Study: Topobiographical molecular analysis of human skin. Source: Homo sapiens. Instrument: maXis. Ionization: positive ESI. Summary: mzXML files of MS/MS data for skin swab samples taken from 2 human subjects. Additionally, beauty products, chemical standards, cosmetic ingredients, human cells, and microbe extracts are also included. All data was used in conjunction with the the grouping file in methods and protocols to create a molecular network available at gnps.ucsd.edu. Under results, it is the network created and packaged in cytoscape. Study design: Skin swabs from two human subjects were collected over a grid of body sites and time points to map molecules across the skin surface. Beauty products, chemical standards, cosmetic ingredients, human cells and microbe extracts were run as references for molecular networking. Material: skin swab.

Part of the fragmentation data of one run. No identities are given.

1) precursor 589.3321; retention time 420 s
{125.938, 0.822}; {142.938, 0.893}; {146.094, 0.893}; {200.122, 0.750}; {221.136, 0.857}; {237.080, 0.714}
{283.180, 0.822}; {287.147, 0.714}; {311.237, 0.714}; {416.718, 0.893}; {456.166, 0.750}; {456.281, 0.750}
{469.351, 1.000}; {478.340, 0.822}; {509.337, 1.000}; {548.177, 0.786}; {578.851, 0.750}; {581.442, 0.893}

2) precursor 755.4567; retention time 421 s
{99.050, 0.053}; {124.084, 0.051}; {153.055, 0.047}; {177.118, 0.051}; {225.145, 0.041}; {263.143, 0.045}
{311.293, 0.117}; {364.936, 0.049}; {365.076, 0.049}; {365.138, 1.000}; {366.139, 0.297}; {367.144, 0.070}
{413.267, 0.295}; {414.268, 0.127}; {606.046, 0.043}; {644.041, 0.043}; {752.490, 0.043}; {755.456, 0.043}

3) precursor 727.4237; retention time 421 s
{146.092, 0.060}; {227.130, 0.065}; {235.152, 0.062}; {283.177, 0.068}; {309.271, 0.116}; {311.294, 0.062}
{335.117, 0.065}; {337.104, 1.000}; {338.107, 0.232}; {338.241, 0.068}; {339.134, 0.062}; {348.182, 0.062}
{413.266, 0.789}; {414.271, 0.247}; {467.375, 0.158}; {468.375, 0.125}; {563.278, 0.065}; {686.459, 0.065}

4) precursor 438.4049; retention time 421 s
{133.086, 0.284}; {177.111, 0.130}; {178.116, 0.042}; {183.209, 0.050}; {195.125, 0.055}; {221.141, 0.042}
{227.236, 0.074}; {239.149, 0.473}; {240.154, 0.061}; {271.264, 0.117}; {421.352, 1.000}; {422.354, 0.383}
{423.364, 0.055}

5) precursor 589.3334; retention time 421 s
{109.103, 0.381}; {142.939, 0.761}; {197.121, 0.413}; {203.021, 0.381}; {221.078, 0.381}; {234.159, 0.460}
{268.266, 0.381}; {305.869, 0.365}; {366.921, 0.365}; {374.177, 0.397}; {382.783, 0.365}; {421.283, 0.428}
{469.352, 0.778}; {485.349, 0.524}; {495.338, 0.444}; {509.348, 0.413}; {509.409, 0.603}; {510.437, 1.000}

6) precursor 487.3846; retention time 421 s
{131.028, 0.400}; {134.086, 0.400}; {158.111, 0.418}; {203.083, 0.436}; {204.089, 0.746}; {210.153, 0.400}
{218.092, 0.473}; {219.872, 0.400}; {232.104, 0.491}; {244.916, 0.527}; {260.155, 1.000}; {287.125, 0.400}
{379.182, 0.400}; {391.172, 0.473}; {399.215, 0.418}; {455.364, 0.400}; {467.386, 0.618}; {485.330, 0.618}

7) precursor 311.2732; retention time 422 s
{91.050, 0.879}; {126.139, 0.920}; {137.131, 0.799}; {147.079, 0.879}; {149.023, 1.000}; {149.099, 0.960}
{176.903, 0.760}; {226.894, 0.799}; {279.230, 0.839}; {309.135, 0.760}; {309.167, 0.560}; {309.212, 0.680}

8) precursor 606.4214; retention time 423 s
{103.077, 0.085}; {133.087, 0.114}; {177.111, 0.105}; {221.139, 0.102}; {295.684, 0.079}; {328.193, 0.093}
{365.124, 0.087}; {395.365, 0.242}; {497.353, 0.082}; {509.401, 0.265}; {510.406, 0.157}; {526.430, 1.000}
{527.429, 0.490}; {528.438, 0.131}; {531.390, 0.120}; {601.423, 0.122}; {601.915, 0.087}; {604.899, 0.102}

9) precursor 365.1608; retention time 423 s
{110.073, 0.864}; {173.130, 0.727}; {195.117, 0.864}; {219.174, 0.954}; {324.690, 1.000}; {363.298, 0.909}

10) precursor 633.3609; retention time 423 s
{195.063, 0.215}; {243.121, 0.181}; {265.103, 0.241}; {287.147, 0.148}; {333.241, 0.160}; {377.160, 0.139}
{377.260, 0.203}; {465.318, 0.139}; {513.375, 1.000}; {514.382, 0.338}; {529.370, 0.295}; {553.426, 0.228}
{554.456, 0.181}; {555.471, 0.135}; {617.410, 0.135}; {630.243, 0.173}; {631.237, 0.135}; {631.401, 0.148}

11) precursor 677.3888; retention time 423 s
{107.009, 0.093}; {107.083, 0.093}; {195.062, 0.210}; {239.089, 0.194}; {245.148, 0.101}; {265.101, 0.121}
{287.139, 0.105}; {295.708, 0.097}; {298.680, 0.121}; {309.129, 0.125}; {337.104, 0.210}; {365.136, 0.169}
{508.289, 0.101}; {557.402, 1.000}; {558.404, 0.371}; {559.405, 0.113}; {576.426, 0.109}; {675.449, 0.113}

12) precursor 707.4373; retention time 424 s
{97.061, 0.250}; {102.066, 0.240}; {131.094, 0.271}; {310.284, 0.260}; {311.293, 0.250}; {322.205, 0.250}
{322.823, 0.302}; {345.653, 0.292}; {365.137, 1.000}; {366.138, 0.448}; {390.720, 0.344}; {458.279, 0.260}
{465.316, 0.292}; {481.184, 0.250}; {615.488, 0.396}; {687.436, 0.313}; {705.419, 0.240}; {705.459, 0.240}
